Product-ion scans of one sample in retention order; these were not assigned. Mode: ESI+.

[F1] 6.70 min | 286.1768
| m/z | rel. int. |
|---|---|
| 118.0698 | 36 |
| 146.0572 | 89 |
| 159.0683 | 190 |
| 160.0733 | 55 |
| 162.0552 | 68 |
| 175.0634 | 183 |
| 176.0680 | 72 |
| 184.0753 | 64 |
| 185.0792 | 44 |
| 186.0549 | 394 |
| 187.0516 | 48 |
| 188.0719 | 177 |
| 198.0862 | 150 |
| 201.0743 | 54 |
| 202.0857 | 86 |
| 247.1742 | 37 |
| 284.1956 | 40 |
| 286.1802 | 999 |

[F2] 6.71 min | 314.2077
| m/z | rel. int. |
|---|---|
| 105.0482 | 195 |
| 146.0634 | 541 |
| 158.0555 | 203 |
| 160.0685 | 225 |
| 172.0724 | 165 |
| 173.1107 | 165 |
| 174.0513 | 443 |
| 175.0614 | 999 |
| 184.0762 | 195 |
| 186.0812 | 263 |
| 188.0693 | 466 |
| 198.0974 | 173 |
| 199.0674 | 195 |
| 216.0995 | 496 |
| 226.1172 | 225 |
| 269.1998 | 165 |
| 312.2020 | 353 |
| 312.3494 | 150 |

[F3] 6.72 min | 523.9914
| m/z | rel. int. |
|---|---|
| 107.0898 | 951 |
| 130.1522 | 666 |
| 168.0741 | 833 |
| 231.0998 | 571 |
| 251.0373 | 928 |
| 270.3268 | 999 |
| 272.9989 | 595 |
| 281.0617 | 808 |
| 296.3530 | 476 |
| 298.3465 | 904 |
| 337.1018 | 666 |
| 340.3044 | 500 |
| 389.2779 | 476 |
| 479.2476 | 476 |
| 480.2565 | 500 |
| 497.5246 | 761 |
| 499.4316 | 785 |
| 504.3724 | 523 |

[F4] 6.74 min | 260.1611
| m/z | rel. int. |
|---|---|
| 133.0479 | 57 |
| 145.0485 | 44 |
| 146.0585 | 67 |
| 147.0635 | 131 |
| 159.0689 | 219 |
| 162.0554 | 76 |
| 172.0809 | 95 |
| 174.0683 | 37 |
| 175.0633 | 456 |
| 183.0708 | 41 |
| 186.0569 | 92 |
| 187.0545 | 47 |
| 188.0637 | 172 |
| 188.1322 | 57 |
| 198.0886 | 37 |
| 200.1122 | 53 |
| 201.9559 | 50 |
| 260.1624 | 999 |

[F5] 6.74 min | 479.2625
| m/z | rel. int. |
|---|---|
| 133.0332 | 59 |
| 269.1895 | 52 |
| 304.1842 | 46 |
| 339.0946 | 43 |
| 344.3261 | 52 |
| 362.2051 | 52 |
| 376.1976 | 41 |
| 388.3482 | 41 |
| 406.2999 | 41 |
| 438.3209 | 41 |
| 439.3224 | 50 |
| 475.3565 | 52 |
| 476.3159 | 48 |
| 477.2966 | 41 |
| 479.2652 | 999 |

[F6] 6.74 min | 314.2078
| m/z | rel. int. |
|---|---|
| 144.0599 | 184 |
| 145.0715 | 310 |
| 146.0559 | 223 |
| 160.1057 | 320 |
| 162.0554 | 184 |
| 163.1526 | 330 |
| 175.0631 | 999 |
| 176.0671 | 301 |
| 184.0812 | 388 |
| 186.0561 | 262 |
| 188.0721 | 805 |
| 189.0699 | 708 |
| 190.0768 | 281 |
| 199.0586 | 252 |
| 200.0671 | 495 |
| 238.1392 | 223 |
| 312.1924 | 281 |
| 312.3675 | 592 |

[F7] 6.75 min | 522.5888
| m/z | rel. int. |
|---|---|
| 91.0519 | 104 |
| 251.0375 | 91 |
| 268.2909 | 78 |
| 270.3214 | 240 |
| 275.1307 | 94 |
| 291.1641 | 104 |
| 298.3498 | 169 |
| 299.1360 | 62 |
| 299.3675 | 78 |
| 383.2526 | 84 |
| 408.2552 | 91 |
| 411.2874 | 62 |
| 479.2647 | 726 |
| 480.2660 | 104 |
| 481.2654 | 198 |
| 488.2139 | 88 |
| 506.4077 | 78 |
| 522.5959 | 999 |

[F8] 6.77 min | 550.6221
| m/z | rel. int. |
|---|---|
| 296.3338 | 142 |
| 298.3479 | 999 |
| 299.3517 | 205 |

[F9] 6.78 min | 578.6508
| m/z | rel. int. |
|---|---|
| 185.1122 | 47 |
| 233.0619 | 61 |
| 245.0749 | 50 |
| 258.1470 | 56 |
| 298.3398 | 56 |
| 299.3240 | 70 |
| 306.6913 | 74 |
| 326.3827 | 99 |
| 339.3653 | 50 |
| 414.7858 | 74 |
| 458.2811 | 65 |
| 459.1958 | 54 |
| 501.3580 | 81 |
| 535.3443 | 124 |
| 536.3626 | 61 |
| 576.3420 | 97 |
| 578.6589 | 999 |

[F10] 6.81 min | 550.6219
| m/z | rel. int. |
|---|---|
| 296.3297 | 15 |
| 298.3476 | 131 |
| 299.3509 | 29 |
| 550.6301 | 999 |

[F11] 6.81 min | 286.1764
| m/z | rel. int. |
|---|---|
| 146.0580 | 151 |
| 156.0826 | 78 |
| 159.0679 | 382 |
| 174.0571 | 164 |
| 175.0598 | 644 |
| 176.0641 | 69 |
| 177.0751 | 61 |
| 183.0712 | 122 |
| 186.0538 | 999 |
| 187.0596 | 124 |
| 188.0673 | 351 |
| 198.0913 | 111 |
| 199.0998 | 65 |
| 200.0728 | 132 |
| 202.0864 | 136 |
| 203.0899 | 61 |
| 284.0515 | 61 |
| 284.2689 | 67 |

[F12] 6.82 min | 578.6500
| m/z | rel. int. |
|---|---|
| 163.1528 | 346 |
| 168.1735 | 373 |
| 213.1490 | 360 |
| 247.0543 | 333 |
| 258.1467 | 333 |
| 268.1763 | 400 |
| 291.0011 | 426 |
| 298.3539 | 999 |
| 299.3567 | 573 |
| 302.1756 | 413 |
| 312.1062 | 413 |
| 313.0866 | 479 |
| 317.1260 | 360 |
| 326.3794 | 706 |
| 497.2269 | 333 |
| 545.8474 | 346 |
| 576.4202 | 333 |
| 576.8947 | 360 |

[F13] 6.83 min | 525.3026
| m/z | rel. int. |
|---|---|
| 153.0555 | 94 |
| 217.1036 | 90 |
| 229.1469 | 94 |
| 235.1194 | 90 |
| 267.2064 | 109 |
| 270.3204 | 102 |
| 272.1996 | 136 |
| 275.1136 | 166 |
| 281.8000 | 173 |
| 381.2589 | 109 |
| 391.2555 | 109 |
| 480.4569 | 98 |
| 481.3235 | 90 |
| 484.4276 | 98 |
| 503.3921 | 98 |
| 522.5949 | 999 |
| 523.3821 | 181 |
| 523.5994 | 611 |

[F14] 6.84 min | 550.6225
| m/z | rel. int. |
|---|---|
| 296.3332 | 13 |
| 298.3478 | 125 |
| 299.3504 | 22 |
| 548.6157 | 5 |
| 550.6299 | 999 |

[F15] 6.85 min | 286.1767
| m/z | rel. int. |
|---|---|
| 104.0513 | 48 |
| 105.0288 | 38 |
| 146.0572 | 131 |
| 147.0684 | 53 |
| 159.0641 | 139 |
| 166.0641 | 39 |
| 170.0801 | 35 |
| 172.0727 | 57 |
| 175.0618 | 463 |
| 176.0668 | 129 |
| 185.0809 | 37 |
| 186.0534 | 359 |
| 187.0562 | 41 |
| 188.0679 | 115 |
| 198.0905 | 101 |
| 200.0766 | 50 |
| 202.0829 | 37 |
| 286.1786 | 999 |

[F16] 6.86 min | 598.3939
| m/z | rel. int. |
|---|---|
| 133.0848 | 108 |
| 175.0622 | 350 |
| 219.0899 | 97 |
| 236.1076 | 108 |
| 260.1580 | 94 |
| 286.1873 | 166 |
| 288.1810 | 141 |
| 308.0208 | 94 |
| 313.2108 | 112 |
| 313.2898 | 112 |
| 314.2112 | 97 |
| 325.3170 | 97 |
| 423.0173 | 148 |
| 454.3728 | 123 |
| 537.4068 | 148 |
| 567.5330 | 173 |
| 595.3889 | 97 |
| 598.4016 | 999 |

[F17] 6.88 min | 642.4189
| m/z | rel. int. |
|---|---|
| 172.1064 | 43 |
| 188.1075 | 70 |
| 199.0861 | 102 |
| 210.1172 | 70 |
| 221.1329 | 63 |
| 228.0872 | 65 |
| 288.2093 | 72 |
| 308.2338 | 46 |
| 314.2273 | 59 |
| 344.1141 | 52 |
| 379.1715 | 43 |
| 391.1931 | 43 |
| 427.2103 | 48 |
| 443.3138 | 52 |
| 517.1661 | 48 |
| 598.4144 | 50 |
| 640.4069 | 82 |
| 642.4267 | 999 |

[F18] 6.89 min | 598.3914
| m/z | rel. int. |
|---|---|
| 133.0850 | 139 |
| 144.0909 | 109 |
| 173.0526 | 83 |
| 177.1093 | 76 |
| 187.0774 | 89 |
| 209.1390 | 112 |
| 211.0792 | 76 |
| 227.1351 | 99 |
| 279.1638 | 79 |
| 287.1868 | 99 |
| 299.1918 | 86 |
| 314.2160 | 93 |
| 322.2093 | 89 |
| 329.9324 | 83 |
| 375.1731 | 79 |
| 421.2406 | 129 |
| 596.2888 | 999 |
| 598.3973 | 870 |

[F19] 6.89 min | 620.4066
| m/z | rel. int. |
|---|---|
| 144.0755 | 216 |
| 163.0635 | 56 |
| 258.1472 | 56 |
| 285.1703 | 53 |
| 291.1974 | 72 |
| 310.2177 | 72 |
| 310.3188 | 53 |
| 341.1055 | 46 |
| 368.2666 | 74 |
| 370.1159 | 56 |
| 388.2612 | 70 |
| 402.2510 | 46 |
| 407.9214 | 49 |
| 447.1739 | 72 |
| 573.3646 | 49 |
| 613.3397 | 63 |
| 618.5255 | 83 |
| 620.4152 | 999 |

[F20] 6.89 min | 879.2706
| m/z | rel. int. |
|---|---|
| 116.0562 | 105 |
| 128.1461 | 33 |
| 172.1160 | 392 |
| 210.0710 | 53 |
| 286.0372 | 56 |
| 288.0327 | 47 |
| 471.1067 | 999 |
| 472.1058 | 329 |
| 473.1044 | 550 |
| 474.1046 | 85 |
| 475.1069 | 30 |

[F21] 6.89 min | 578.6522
| m/z | rel. int. |
|---|---|
| 133.0850 | 151 |
| 155.1447 | 105 |
| 185.0862 | 147 |
| 199.0951 | 101 |
| 217.0758 | 142 |
| 220.1671 | 156 |
| 298.3488 | 115 |
| 326.3775 | 366 |
| 328.1864 | 101 |
| 347.1596 | 142 |
| 353.3039 | 105 |
| 355.1023 | 119 |
| 446.1905 | 110 |
| 467.2488 | 115 |
| 493.4400 | 101 |
| 508.0311 | 124 |
| 576.3852 | 999 |
| 576.8898 | 930 |

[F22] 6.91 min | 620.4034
| m/z | rel. int. |
|---|---|
| 89.0559 | 140 |
| 135.0998 | 84 |
| 177.1685 | 73 |
| 232.1382 | 76 |
| 283.1714 | 127 |
| 313.1206 | 92 |
| 363.3409 | 78 |
| 371.3673 | 78 |
| 378.4019 | 76 |
| 389.4548 | 67 |
| 402.3016 | 86 |
| 418.2197 | 67 |
| 454.4408 | 76 |
| 469.3587 | 78 |
| 485.3565 | 86 |
| 576.3899 | 86 |
| 617.4700 | 105 |
| 620.4113 | 999 |

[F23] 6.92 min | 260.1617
| m/z | rel. int. |
|---|---|
| 144.0830 | 29 |
| 146.0561 | 86 |
| 147.0720 | 73 |
| 148.0735 | 29 |
| 159.0677 | 55 |
| 160.0817 | 33 |
| 163.0552 | 35 |
| 172.0817 | 35 |
| 175.0629 | 422 |
| 176.0669 | 208 |
| 177.0667 | 61 |
| 186.0583 | 108 |
| 187.0908 | 91 |
| 201.1507 | 48 |
| 202.0920 | 43 |
| 213.1119 | 31 |
| 258.1505 | 44 |
| 260.1649 | 999 |

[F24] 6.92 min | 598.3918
| m/z | rel. int. |
|---|---|
| 133.0848 | 216 |
| 167.0925 | 66 |
| 241.2282 | 86 |
| 256.1638 | 69 |
| 260.1767 | 78 |
| 298.2881 | 83 |
| 314.2104 | 69 |
| 332.2168 | 89 |
| 339.3416 | 83 |
| 385.1522 | 69 |
| 417.6985 | 78 |
| 497.2704 | 248 |
| 525.3293 | 72 |
| 548.6957 | 83 |
| 567.3965 | 89 |
| 569.3200 | 72 |
| 596.2863 | 904 |
| 598.3941 | 999 |

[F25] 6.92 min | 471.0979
| m/z | rel. int. |
|---|---|
| 116.0519 | 440 |
| 172.1140 | 999 |
| 173.1148 | 172 |
| 175.0622 | 86 |
| 237.1372 | 111 |
| 276.1588 | 129 |
| 284.1698 | 100 |
| 286.0372 | 61 |
| 287.0352 | 72 |
| 288.0404 | 72 |
| 357.0745 | 68 |
| 368.3518 | 186 |
| 395.1993 | 97 |
| 406.3261 | 68 |
| 411.2878 | 79 |
| 455.3925 | 68 |
| 468.4546 | 57 |
| 469.3607 | 190 |

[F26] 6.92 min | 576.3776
| m/z | rel. int. |
|---|---|
| 109.0980 | 90 |
| 147.1133 | 187 |
| 174.1442 | 85 |
| 221.1326 | 75 |
| 242.9738 | 75 |
| 259.1671 | 82 |
| 260.1580 | 75 |
| 265.2824 | 80 |
| 296.3317 | 95 |
| 298.3462 | 112 |
| 314.2043 | 80 |
| 347.1592 | 87 |
| 361.1209 | 95 |
| 407.8050 | 105 |
| 472.3324 | 87 |
| 537.3141 | 242 |
| 543.2773 | 82 |
| 576.3856 | 999 |

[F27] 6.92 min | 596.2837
| m/z | rel. int. |
|---|---|
| 89.0559 | 137 |
| 112.1010 | 137 |
| 115.0764 | 137 |
| 133.0995 | 112 |
| 167.1420 | 117 |
| 175.0960 | 146 |
| 177.1091 | 117 |
| 184.0814 | 133 |
| 188.1073 | 208 |
| 260.1683 | 117 |
| 286.1869 | 96 |
| 334.7427 | 166 |
| 377.2125 | 92 |
| 441.2087 | 158 |
| 472.3324 | 100 |
| 582.3735 | 100 |
| 594.5577 | 129 |
| 596.2892 | 999 |

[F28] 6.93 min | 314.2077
| m/z | rel. int. |
|---|---|
| 132.0354 | 304 |
| 142.9986 | 478 |
| 155.0730 | 369 |
| 156.0111 | 293 |
| 159.0636 | 358 |
| 172.0644 | 391 |
| 175.0619 | 857 |
| 186.0607 | 868 |
| 188.0642 | 999 |
| 189.0726 | 803 |
| 197.0764 | 510 |
| 198.0888 | 315 |
| 232.0605 | 456 |
| 260.0600 | 955 |
| 293.1255 | 326 |
| 300.2264 | 857 |
| 301.2339 | 402 |
| 312.1866 | 608 |

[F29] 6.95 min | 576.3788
| m/z | rel. int. |
|---|---|
| 116.0150 | 56 |
| 144.0753 | 43 |
| 161.1317 | 62 |
| 167.0842 | 60 |
| 177.0920 | 67 |
| 186.0931 | 62 |
| 199.1127 | 52 |
| 204.1085 | 49 |
| 277.2177 | 47 |
| 298.3496 | 50 |
| 309.1964 | 73 |
| 348.1930 | 52 |
| 431.1578 | 47 |
| 446.2031 | 56 |
| 543.2764 | 75 |
| 563.4100 | 54 |
| 573.3329 | 50 |
| 576.3870 | 999 |

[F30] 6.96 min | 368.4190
| m/z | rel. int. |
|---|---|
| 123.1165 | 48 |
| 243.2022 | 64 |
| 257.1542 | 50 |
| 263.9965 | 76 |
| 268.2666 | 114 |
| 310.7787 | 62 |
| 366.7438 | 31 |
| 368.4237 | 999 |

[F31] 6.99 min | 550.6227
| m/z | rel. int. |
|---|---|
| 296.3303 | 12 |
| 298.3478 | 111 |
| 299.3507 | 17 |
| 550.6296 | 999 |

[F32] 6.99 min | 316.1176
| m/z | rel. int. |
|---|---|
| 107.0482 | 151 |
| 119.0903 | 75 |
| 141.0236 | 82 |
| 154.0182 | 215 |
| 156.0110 | 114 |
| 163.1073 | 82 |
| 175.0588 | 225 |
| 186.0567 | 114 |
| 197.0880 | 94 |
| 232.0490 | 153 |
| 260.0587 | 999 |
| 261.0613 | 208 |
| 262.0573 | 220 |
| 300.0920 | 87 |
| 300.2339 | 121 |
| 301.2367 | 138 |
| 314.2111 | 295 |
| 316.1195 | 603 |

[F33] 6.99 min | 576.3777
| m/z | rel. int. |
|---|---|
| 116.0197 | 157 |
| 121.1091 | 97 |
| 138.0495 | 92 |
| 143.0824 | 89 |
| 161.0751 | 78 |
| 166.0887 | 81 |
| 239.1437 | 81 |
| 282.8710 | 78 |
| 326.3821 | 139 |
| 347.1828 | 125 |
| 411.1455 | 81 |
| 425.3276 | 81 |
| 431.1446 | 92 |
| 445.1805 | 144 |
| 537.3062 | 125 |
| 543.2691 | 157 |
| 573.4435 | 131 |
| 576.3837 | 999 |

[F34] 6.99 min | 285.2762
| m/z | rel. int. |
|---|---|
| 95.0793 | 106 |
| 139.0549 | 92 |
| 146.0627 | 453 |
| 147.0669 | 134 |
| 158.0558 | 101 |
| 159.0660 | 232 |
| 174.0548 | 151 |
| 175.0638 | 543 |
| 176.0649 | 84 |
| 184.0768 | 207 |
| 185.0822 | 118 |
| 185.8846 | 98 |
| 186.0564 | 999 |
| 187.0540 | 160 |
| 188.0703 | 249 |
| 198.0865 | 241 |
| 200.0687 | 277 |
| 202.0787 | 87 |

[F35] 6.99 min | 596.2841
| m/z | rel. int. |
|---|---|
| 213.1304 | 999 |
| 281.1263 | 999 |
| 283.2786 | 666 |
| 286.1934 | 721 |
| 300.1955 | 666 |
| 312.2638 | 749 |
| 325.1675 | 638 |
| 343.3926 | 638 |
| 348.9427 | 721 |
| 375.2095 | 666 |
| 407.2386 | 749 |
| 482.3029 | 860 |
| 552.2997 | 610 |
| 561.3694 | 638 |
| 578.5493 | 694 |
| 579.3315 | 694 |
| 592.6783 | 804 |
| 593.4648 | 666 |

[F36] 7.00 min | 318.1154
| m/z | rel. int. |
|---|---|
| 105.0622 | 90 |
| 119.0851 | 131 |
| 126.0118 | 74 |
| 133.0627 | 74 |
| 141.0206 | 102 |
| 169.0840 | 102 |
| 192.0441 | 85 |
| 260.0589 | 999 |
| 262.0540 | 385 |
| 263.0487 | 97 |
| 300.0948 | 95 |
| 300.2361 | 247 |
| 301.2394 | 155 |
| 302.2310 | 85 |
| 315.2124 | 147 |
| 316.1239 | 518 |
| 316.2606 | 658 |
| 318.1171 | 210 |

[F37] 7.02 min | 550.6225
| m/z | rel. int. |
|---|---|
| 296.3336 | 16 |
| 298.3474 | 115 |
| 299.3496 | 24 |
| 550.6304 | 999 |

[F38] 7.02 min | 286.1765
| m/z | rel. int. |
|---|---|
| 147.0676 | 183 |
| 156.0984 | 36 |
| 159.0669 | 196 |
| 162.0585 | 39 |
| 172.0709 | 36 |
| 174.0553 | 36 |
| 175.0630 | 500 |
| 176.0771 | 60 |
| 185.0918 | 36 |
| 186.0567 | 589 |
| 187.0583 | 95 |
| 188.0685 | 98 |
| 189.0750 | 78 |
| 198.0925 | 73 |
| 200.0695 | 61 |
| 202.0876 | 88 |
| 268.1854 | 42 |
| 286.1787 | 999 |

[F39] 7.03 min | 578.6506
| m/z | rel. int. |
|---|---|
| 145.0331 | 31 |
| 147.0899 | 28 |
| 198.1513 | 30 |
| 234.1135 | 32 |
| 282.2667 | 28 |
| 298.3529 | 48 |
| 307.3160 | 30 |
| 311.3068 | 29 |
| 312.1847 | 31 |
| 326.3792 | 31 |
| 447.2939 | 28 |
| 509.4530 | 27 |
| 514.6166 | 33 |
| 538.4484 | 28 |
| 576.4012 | 39 |
| 576.6332 | 28 |
| 576.8890 | 32 |
| 578.6569 | 999 |

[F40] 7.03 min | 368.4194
| m/z | rel. int. |
|---|---|
| 99.1176 | 79 |
| 123.1022 | 68 |
| 195.1035 | 76 |
| 231.1386 | 117 |
| 247.1944 | 76 |
| 250.1092 | 52 |
| 268.2700 | 81 |
| 308.2777 | 90 |
| 324.3355 | 62 |
| 368.4206 | 999 |

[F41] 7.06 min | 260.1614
| m/z | rel. int. |
|---|---|
| 93.0576 | 42 |
| 120.0380 | 45 |
| 146.0603 | 103 |
| 147.0676 | 84 |
| 158.0555 | 73 |
| 159.0635 | 66 |
| 162.0552 | 43 |
| 172.0752 | 41 |
| 175.0631 | 564 |
| 176.0692 | 64 |
| 186.0621 | 93 |
| 187.0593 | 75 |
| 188.0682 | 64 |
| 189.0698 | 41 |
| 201.0780 | 56 |
| 230.1511 | 41 |
| 258.1529 | 43 |
| 260.1631 | 999 |

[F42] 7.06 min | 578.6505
| m/z | rel. int. |
|---|---|
| 233.1488 | 282 |
| 279.1522 | 329 |
| 280.9655 | 306 |
| 284.1692 | 388 |
| 286.1821 | 294 |
| 298.3352 | 999 |
| 299.1769 | 317 |
| 299.3452 | 388 |
| 326.3827 | 506 |
| 378.2647 | 423 |
| 414.1877 | 294 |
| 462.3688 | 306 |
| 463.9875 | 435 |
| 481.3367 | 341 |
| 487.4110 | 353 |
| 535.3074 | 494 |
| 575.3986 | 482 |
| 576.3851 | 353 |

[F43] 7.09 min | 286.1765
| m/z | rel. int. |
|---|---|
| 146.0594 | 210 |
| 147.0655 | 92 |
| 159.0664 | 301 |
| 172.0780 | 143 |
| 174.0589 | 81 |
| 175.0629 | 639 |
| 184.0729 | 151 |
| 185.0857 | 89 |
| 186.0569 | 999 |
| 187.0588 | 112 |
| 188.0696 | 455 |
| 189.0748 | 97 |
| 198.0913 | 87 |
| 200.0635 | 122 |
| 201.0781 | 146 |
| 202.0876 | 153 |
| 226.1270 | 146 |
| 286.1784 | 963 |

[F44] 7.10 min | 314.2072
| m/z | rel. int. |
|---|---|
| 124.9336 | 319 |
| 146.0599 | 618 |
| 154.0189 | 299 |
| 159.0628 | 360 |
| 161.0426 | 299 |
| 172.0836 | 309 |
| 174.0536 | 309 |
| 175.0624 | 999 |
| 188.0740 | 608 |
| 189.0776 | 330 |
| 190.0792 | 381 |
| 200.1212 | 319 |
| 212.0826 | 288 |
| 227.0865 | 319 |
| 243.2119 | 299 |
| 244.1373 | 309 |
| 309.1849 | 299 |
| 312.3649 | 803 |

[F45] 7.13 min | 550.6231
| m/z | rel. int. |
|---|---|
| 296.3326 | 128 |
| 298.3488 | 999 |
| 299.3510 | 206 |

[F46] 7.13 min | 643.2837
| m/z | rel. int. |
|---|---|
| 185.0772 | 97 |
| 232.1381 | 103 |
| 244.1375 | 91 |
| 260.1539 | 78 |
| 276.1574 | 172 |
| 277.2071 | 112 |
| 281.2224 | 97 |
| 283.2737 | 85 |
| 286.1933 | 103 |
| 288.1809 | 109 |
| 340.2343 | 81 |
| 347.2896 | 81 |
| 362.2723 | 87 |
| 388.2354 | 109 |
| 441.2753 | 94 |
| 477.3196 | 229 |
| 526.3814 | 109 |
| 643.2903 | 999 |

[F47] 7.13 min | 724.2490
| m/z | rel. int. |
|---|---|
| 223.0503 | 77 |
| 263.0858 | 46 |
| 279.1136 | 66 |
| 335.0256 | 43 |
| 359.0536 | 68 |
| 399.0773 | 49 |
| 415.1113 | 49 |
| 549.2136 | 39 |
| 627.1664 | 69 |
| 667.2034 | 192 |
| 668.2034 | 50 |
| 669.1950 | 59 |
| 670.2031 | 44 |
| 683.2352 | 999 |
| 684.2365 | 264 |
| 685.2325 | 340 |
| 685.4586 | 42 |
| 686.2335 | 144 |

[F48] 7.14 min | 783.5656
| m/z | rel. int. |
|---|---|
| 189.0189 | 48 |
| 286.1825 | 31 |
| 301.1385 | 120 |
| 391.2795 | 200 |
| 392.2796 | 125 |
| 393.2966 | 999 |
| 394.2989 | 264 |
| 413.2643 | 845 |
| 414.2670 | 305 |
| 415.2670 | 55 |

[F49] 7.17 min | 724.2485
| m/z | rel. int. |
|---|---|
| 241.1955 | 48 |
| 260.1610 | 48 |
| 333.0278 | 40 |
| 337.1585 | 81 |
| 359.0536 | 42 |
| 391.2807 | 48 |
| 399.0760 | 59 |
| 403.1072 | 57 |
| 415.0969 | 55 |
| 433.1085 | 50 |
| 627.1660 | 82 |
| 667.2062 | 114 |
| 668.2066 | 46 |
| 669.2094 | 71 |
| 683.2313 | 999 |
| 684.2376 | 267 |
| 685.2309 | 366 |
| 686.2359 | 93 |

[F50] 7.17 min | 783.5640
| m/z | rel. int. |
|---|---|
| 136.1092 | 55 |
| 189.0175 | 69 |
| 197.0673 | 42 |
| 203.1807 | 54 |
| 219.1748 | 52 |
| 276.1469 | 44 |
| 279.1526 | 44 |
| 301.1360 | 52 |
| 391.2799 | 575 |
| 392.2885 | 166 |
| 393.2938 | 295 |
| 394.2947 | 169 |
| 410.3445 | 50 |
| 413.2645 | 999 |
| 414.2672 | 451 |
| 415.2846 | 99 |
| 526.5131 | 49 |
| 692.2051 | 70 |

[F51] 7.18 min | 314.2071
| m/z | rel. int. |
|---|---|
| 146.0575 | 409 |
| 147.0668 | 171 |
| 156.0826 | 161 |
| 159.0704 | 166 |
| 162.0636 | 202 |
| 172.0726 | 300 |
| 174.0537 | 285 |
| 175.0621 | 647 |
| 184.0727 | 197 |
| 185.1032 | 212 |
| 186.0564 | 394 |
| 188.0647 | 999 |
| 189.0701 | 218 |
| 196.0575 | 140 |
| 198.0977 | 140 |
| 213.1118 | 176 |
| 272.1680 | 166 |
| 312.1957 | 197 |

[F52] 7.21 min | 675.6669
| m/z | rel. int. |
|---|---|
| 83.0900 | 76 |
| 123.1164 | 93 |
| 135.1159 | 88 |
| 149.1290 | 168 |
| 198.1838 | 74 |
| 209.1863 | 67 |
| 226.2164 | 79 |
| 233.2270 | 123 |
| 240.2315 | 78 |
| 251.2295 | 92 |
| 260.1708 | 90 |
| 286.1755 | 76 |
| 287.6941 | 68 |
| 303.3047 | 208 |
| 321.3167 | 377 |
| 322.3167 | 109 |
| 338.3401 | 999 |
| 339.3470 | 298 |

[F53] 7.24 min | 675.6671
| m/z | rel. int. |
|---|---|
| 70.0718 | 50 |
| 97.0998 | 66 |
| 109.0979 | 75 |
| 149.1325 | 93 |
| 153.1294 | 55 |
| 184.1647 | 70 |
| 212.2008 | 65 |
| 226.2162 | 111 |
| 233.2270 | 69 |
| 237.2156 | 75 |
| 254.2467 | 58 |
| 262.2697 | 66 |
| 268.2632 | 59 |
| 303.3034 | 104 |
| 321.3173 | 417 |
| 322.3168 | 119 |
| 338.3403 | 999 |
| 339.3437 | 77 |

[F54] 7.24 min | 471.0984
| m/z | rel. int. |
|---|---|
| 116.0498 | 205 |
| 122.0719 | 92 |
| 128.1026 | 62 |
| 130.1596 | 83 |
| 131.1651 | 76 |
| 164.1230 | 62 |
| 172.1137 | 999 |
| 173.1177 | 164 |
| 248.0069 | 74 |
| 255.1954 | 65 |
| 260.0447 | 92 |
| 272.1995 | 69 |
| 286.0224 | 78 |
| 287.0350 | 148 |
| 331.2181 | 67 |
| 397.2417 | 69 |
| 450.4138 | 69 |
| 469.3862 | 233 |

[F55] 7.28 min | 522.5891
| m/z | rel. int. |
|---|---|
| 131.1672 | 54 |
| 159.0667 | 38 |
| 172.0722 | 65 |
| 223.1079 | 46 |
| 270.2254 | 48 |
| 270.3150 | 135 |
| 271.3163 | 63 |
| 276.1674 | 38 |
| 286.1762 | 40 |
| 296.3309 | 100 |
| 298.3440 | 85 |
| 365.1281 | 40 |
| 380.2133 | 46 |
| 394.1598 | 42 |
| 456.1805 | 75 |
| 479.7853 | 48 |
| 483.3662 | 42 |
| 522.5951 | 999 |

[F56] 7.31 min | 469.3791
| m/z | rel. int. |
|---|---|
| 116.0540 | 63 |
| 117.0538 | 12 |
| 118.0489 | 11 |
| 123.0808 | 13 |
| 172.1129 | 129 |
| 174.1016 | 16 |
| 212.1168 | 11 |
| 216.9998 | 10 |
| 233.2362 | 9 |
| 276.0720 | 12 |
| 286.0355 | 9 |
| 287.0343 | 14 |
| 425.2739 | 14 |
| 452.4419 | 17 |
| 466.4479 | 9 |
| 467.3962 | 11 |
| 467.8256 | 9 |
| 469.3851 | 999 |

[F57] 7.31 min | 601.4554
| m/z | rel. int. |
|---|---|
| 124.0870 | 684 |
| 260.1674 | 578 |
| 261.1769 | 763 |
| 269.3145 | 789 |
| 289.1982 | 552 |
| 298.1660 | 999 |
| 312.7475 | 710 |
| 340.2922 | 841 |
| 359.1118 | 605 |
| 379.2692 | 500 |
| 385.2510 | 605 |
| 398.0797 | 500 |
| 399.2545 | 763 |
| 553.3472 | 526 |
| 581.9103 | 841 |
| 598.5608 | 552 |
| 598.9000 | 605 |
| 599.3993 | 578 |

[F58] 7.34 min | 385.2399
| m/z | rel. int. |
|---|---|
| 102.0150 | 163 |
| 104.0104 | 100 |
| 107.0701 | 78 |
| 118.9928 | 73 |
| 160.9953 | 493 |
| 161.9951 | 92 |
| 162.9898 | 63 |
| 189.1312 | 58 |
| 200.0670 | 51 |
| 231.0998 | 51 |
| 259.2433 | 85 |
| 273.1237 | 999 |
| 274.1188 | 391 |
| 275.1084 | 100 |
| 382.2423 | 70 |
| 382.3524 | 73 |

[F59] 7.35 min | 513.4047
| m/z | rel. int. |
|---|---|
| 130.1595 | 68 |
| 147.1208 | 46 |
| 172.1195 | 35 |
| 209.0738 | 41 |
| 244.1671 | 75 |
| 249.1222 | 46 |
| 258.1566 | 110 |
| 260.1736 | 54 |
| 273.1676 | 70 |
| 286.1714 | 58 |
| 334.0427 | 75 |
| 342.3063 | 44 |
| 443.3259 | 44 |
| 471.3484 | 46 |
| 472.0683 | 41 |
| 510.4421 | 81 |
| 511.3882 | 145 |
| 513.4070 | 999 |

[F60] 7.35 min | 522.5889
| m/z | rel. int. |
|---|---|
| 139.1073 | 50 |
| 185.0770 | 34 |
| 191.1087 | 62 |
| 250.1494 | 71 |
| 270.3163 | 130 |
| 271.1276 | 52 |
| 278.1414 | 39 |
| 286.1822 | 103 |
| 287.1859 | 48 |
| 291.1965 | 66 |
| 347.2180 | 46 |
| 408.3451 | 41 |
| 470.4909 | 36 |
| 478.3210 | 48 |
| 519.4599 | 41 |
| 520.5256 | 61 |
| 520.8123 | 69 |
| 522.5918 | 999 |

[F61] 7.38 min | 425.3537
| m/z | rel. int. |
|---|---|
| 139.0999 | 69 |
| 186.0930 | 58 |
| 217.1786 | 85 |
| 245.2241 | 56 |
| 253.1222 | 73 |
| 288.1915 | 58 |
| 297.2647 | 60 |
| 357.1463 | 58 |
| 364.2766 | 76 |
| 391.2804 | 60 |
| 392.2645 | 69 |
| 395.3001 | 76 |
| 407.2875 | 300 |
| 408.3066 | 87 |
| 423.0823 | 80 |
| 423.2003 | 125 |
| 423.3221 | 999 |
| 425.3566 | 921 |

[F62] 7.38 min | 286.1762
| m/z | rel. int. |
|---|---|
| 146.0630 | 167 |
| 147.0619 | 135 |
| 159.0695 | 92 |
| 171.0706 | 60 |
| 172.0767 | 45 |
| 173.0857 | 61 |
| 175.0616 | 291 |
| 176.0652 | 135 |
| 186.0542 | 905 |
| 188.0742 | 302 |
| 198.0921 | 52 |
| 199.1036 | 78 |
| 200.0699 | 84 |
| 202.0869 | 81 |
| 210.0890 | 45 |
| 240.2290 | 91 |
| 284.1694 | 51 |
| 286.1801 | 999 |

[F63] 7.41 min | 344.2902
| m/z | rel. int. |
|---|---|
| 190.1323 | 13 |
| 202.1193 | 23 |
| 216.1339 | 12 |
| 231.1779 | 10 |
| 232.1772 | 17 |
| 240.2336 | 20 |
| 244.1744 | 10 |
| 245.1812 | 15 |
| 258.1862 | 10 |
| 259.1854 | 12 |
| 288.2353 | 19 |
| 300.2289 | 9 |
| 314.2474 | 30 |
| 328.2625 | 147 |
| 329.2723 | 77 |
| 330.2740 | 17 |
| 342.2458 | 18 |
| 344.2948 | 999 |

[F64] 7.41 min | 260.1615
| m/z | rel. int. |
|---|---|
| 133.0587 | 41 |
| 136.0722 | 36 |
| 146.0567 | 176 |
| 147.0673 | 71 |
| 159.0659 | 67 |
| 160.0695 | 44 |
| 161.0510 | 40 |
| 162.0557 | 148 |
| 172.0561 | 32 |
| 175.0632 | 344 |
| 176.0643 | 140 |
| 186.0903 | 65 |
| 188.0724 | 69 |
| 201.0785 | 38 |
| 202.0921 | 36 |
| 212.0897 | 32 |
| 258.1476 | 63 |
| 260.1647 | 999 |

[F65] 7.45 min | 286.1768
| m/z | rel. int. |
|---|---|
| 146.0630 | 92 |
| 147.0710 | 122 |
| 158.0559 | 173 |
| 172.0811 | 126 |
| 174.0517 | 122 |
| 175.0643 | 498 |
| 186.0549 | 608 |
| 188.0687 | 219 |
| 189.0778 | 78 |
| 192.0619 | 90 |
| 198.0910 | 292 |
| 200.0752 | 85 |
| 201.0815 | 173 |
| 202.0867 | 156 |
| 203.0900 | 126 |
| 218.1569 | 105 |
| 232.1091 | 87 |
| 286.1795 | 999 |

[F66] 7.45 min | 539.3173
| m/z | rel. int. |
|---|---|
| 129.0567 | 49 |
| 172.0727 | 40 |
| 249.0421 | 46 |
| 282.3140 | 40 |
| 284.1688 | 72 |
| 286.1827 | 81 |
| 288.2243 | 55 |
| 291.1100 | 43 |
| 441.2122 | 155 |
| 465.4725 | 50 |
| 497.2792 | 999 |
| 498.2832 | 192 |
| 500.4873 | 47 |
| 507.3985 | 49 |
| 515.2827 | 56 |
| 536.6068 | 105 |
| 537.3019 | 41 |
| 537.6246 | 47 |

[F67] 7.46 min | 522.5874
| m/z | rel. int. |
|---|---|
| 122.0932 | 409 |
| 175.1466 | 393 |
| 185.1033 | 475 |
| 211.0605 | 541 |
| 260.1656 | 704 |
| 270.3180 | 999 |
| 287.1756 | 802 |
| 289.2208 | 311 |
| 296.3317 | 360 |
| 298.3466 | 671 |
| 403.2099 | 327 |
| 407.2364 | 721 |
| 455.5285 | 622 |
| 479.3819 | 393 |
| 519.3553 | 983 |
| 519.8360 | 360 |
| 520.3593 | 311 |

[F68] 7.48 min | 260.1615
| m/z | rel. int. |
|---|---|
| 130.0506 | 65 |
| 141.0993 | 61 |
| 145.1023 | 55 |
| 147.0679 | 117 |
| 158.0558 | 83 |
| 162.0542 | 157 |
| 172.0750 | 95 |
| 175.0628 | 513 |
| 176.0688 | 236 |
| 177.0751 | 79 |
| 186.0520 | 103 |
| 186.1280 | 57 |
| 188.0695 | 163 |
| 199.0947 | 67 |
| 244.1574 | 79 |
| 245.1844 | 57 |
| 258.1467 | 157 |
| 260.1630 | 999 |

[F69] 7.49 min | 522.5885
| m/z | rel. int. |
|---|---|
| 85.1007 | 283 |
| 130.1597 | 495 |
| 132.1012 | 239 |
| 137.1299 | 248 |
| 147.1133 | 256 |
| 155.0888 | 265 |
| 258.1417 | 310 |
| 260.1657 | 610 |
| 261.1561 | 274 |
| 270.3204 | 265 |
| 296.3316 | 345 |
| 298.3430 | 354 |
| 357.1587 | 274 |
| 407.2293 | 318 |
| 408.2356 | 239 |
| 476.4693 | 292 |
| 519.3680 | 999 |
| 520.3645 | 991 |

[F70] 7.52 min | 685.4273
| m/z | rel. int. |
|---|---|
| 122.0932 | 718 |
| 155.0651 | 811 |
| 166.0888 | 905 |
| 216.1000 | 624 |
| 286.1827 | 593 |
| 297.3091 | 656 |
| 314.2269 | 624 |
| 358.2679 | 999 |
| 362.2846 | 656 |
| 399.2136 | 843 |
| 403.2226 | 656 |
| 423.2140 | 593 |
| 495.2625 | 780 |
| 537.0967 | 624 |
| 598.3093 | 874 |
| 620.5901 | 999 |
| 665.5348 | 593 |

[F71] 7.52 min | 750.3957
| m/z | rel. int. |
|---|---|
| 251.0782 | 33 |
| 265.1890 | 34 |
| 286.1719 | 34 |
| 331.1488 | 53 |
| 332.0541 | 40 |
| 333.0654 | 34 |
| 387.2101 | 81 |
| 441.3024 | 39 |
| 505.1832 | 33 |
| 537.4217 | 34 |
| 693.3589 | 97 |
| 694.3362 | 66 |
| 695.3523 | 93 |
| 709.3782 | 999 |
| 709.9926 | 33 |
| 710.3842 | 440 |
| 711.3805 | 356 |
| 712.3772 | 279 |

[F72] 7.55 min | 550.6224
| m/z | rel. int. |
|---|---|
| 296.3331 | 14 |
| 298.3468 | 112 |
| 299.3513 | 25 |
| 550.6278 | 999 |

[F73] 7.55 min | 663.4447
| m/z | rel. int. |
|---|---|
| 107.9420 | 38 |
| 327.0638 | 94 |
| 383.1434 | 285 |
| 439.1997 | 920 |
| 440.2064 | 96 |
| 441.2062 | 46 |
| 495.2646 | 999 |
| 496.2665 | 425 |
| 497.2697 | 53 |
| 498.2656 | 50 |
| 551.3260 | 915 |
| 552.3228 | 282 |
| 553.3395 | 38 |
| 607.3882 | 313 |
| 608.3887 | 75 |
| 609.3843 | 77 |
| 641.1102 | 39 |
| 663.4501 | 57 |

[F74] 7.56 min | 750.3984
| m/z | rel. int. |
|---|---|
| 88.1109 | 68 |
| 227.2008 | 35 |
| 271.9984 | 38 |
| 302.1630 | 50 |
| 387.2043 | 47 |
| 441.2866 | 36 |
| 631.4312 | 47 |
| 675.4505 | 36 |
| 693.3410 | 102 |
| 694.3499 | 74 |
| 695.3295 | 42 |
| 696.3501 | 57 |
| 703.4493 | 36 |
| 707.3939 | 46 |
| 709.3788 | 999 |
| 710.3878 | 275 |
| 711.3758 | 290 |
| 712.4001 | 72 |

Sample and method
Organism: Pseudomonas aeruginosa
Mass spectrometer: microTOF LC
Preparation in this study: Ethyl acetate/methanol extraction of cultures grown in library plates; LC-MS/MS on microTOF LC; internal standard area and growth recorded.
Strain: PA14
Extract: ethyl acetate/methanol
Genotype: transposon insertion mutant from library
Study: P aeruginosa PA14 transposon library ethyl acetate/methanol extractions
